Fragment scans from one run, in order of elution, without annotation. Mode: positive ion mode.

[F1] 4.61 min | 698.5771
85.0562	103
159.1099	79
167.0865	66
177.1149	58
243.2877	140
311.2960	497
352.2614	40
399.1392	104
429.2992	89
435.2471	60
483.3618	143
508.3636	175
559.3653	86
633.3435	44
639.1719	67
639.3920	41
698.5699	999

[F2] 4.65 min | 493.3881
95.0835	140
117.0911	182
129.0886	136
141.1630	273
195.0976	120
209.0108	187
209.1503	313
217.1958	110
219.2078	222
233.2283	141
289.2898	450
307.3002	133
308.3051	255
349.3081	999
367.3188	144
475.0379	169
476.3505	244
493.3828	239

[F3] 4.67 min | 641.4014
115.0732	102
133.0880	31
169.0849	29
223.0617	56
223.1319	26
227.1413	25
281.0585	64
317.2895	72
363.2072	38
377.1651	100
417.1441	77
419.1538	23
509.1787	17
511.3338	75
549.0200	29
559.3848	79
641.3973	999

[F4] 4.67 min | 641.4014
170.0492	41
245.1004	128
260.9000	55
312.2968	57
331.1803	27
363.2940	45
363.3193	18
383.2460	22
385.1183	74
462.9433	30
574.4097	49
641.3958	999

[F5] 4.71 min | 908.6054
86.0950	260
113.0598	69
115.0755	158
353.1550	103
691.9879	77
707.5217	360
710.0212	69
725.5259	112
725.8983	74
740.3815	55
767.4302	62
831.5060	107
835.5622	95
850.4783	66
877.3073	65
890.5892	460
891.6384	89
908.5930	999

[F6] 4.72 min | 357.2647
145.1233	295
171.0474	60
209.0786	209
251.0879	167
283.1159	29
283.2567	177
342.0186	102
357.2608	999

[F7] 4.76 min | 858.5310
86.0951	190
109.0635	75
675.4642	97
676.4588	72
755.3909	100
799.4483	135
813.5130	32
858.5287	999

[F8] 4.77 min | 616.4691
103.0081	999
177.1059	341
283.0501	420
326.9867	404
335.2556	657
506.1128	392
507.1712	618
583.4341	975
599.4440	811

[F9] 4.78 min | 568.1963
73.0476	163
148.0650	49
184.0742	53
207.0313	69
223.0630	72
237.0788	536
266.9984	129
281.0501	753
282.0496	89
311.0980	67
326.9675	49
341.0190	78
355.0676	999
356.0700	101
357.0594	62
371.1021	207
415.0367	48
430.3188	54

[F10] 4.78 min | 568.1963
73.0483	73
147.0644	79
163.0581	67
223.0634	150
237.0490	51
237.0785	210
238.0790	51
281.0508	547
341.0177	92
355.0694	755
371.1011	999
372.1015	120
415.0352	89
429.0848	48
503.1057	411
504.1038	55
519.1361	102
551.3844	65

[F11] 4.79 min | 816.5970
123.0779	35
184.0710	60
253.1915	33
337.2856	77
363.3021	43
381.3135	51
492.4440	68
507.3290	33
665.5866	519
666.5839	81
675.5281	35
683.5961	999
684.4993	65
684.5995	258
684.6604	40
701.6047	90
757.4367	44
763.5475	41

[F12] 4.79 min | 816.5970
86.0977	57
103.0119	52
184.0711	76
253.1889	82
381.3141	58
513.2805	39
542.1555	42
666.5777	42
683.5961	999
684.2628	53
684.4088	41
684.5971	166
701.6124	47
736.6453	520
763.5443	68
771.5477	75
798.5629	39
816.5850	114

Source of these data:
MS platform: 6560 Q-TOF LC/MS
Study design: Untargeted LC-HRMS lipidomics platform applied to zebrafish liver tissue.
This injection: run type: pooled QC
Study: Lipidomics of zebrafish liver tissues
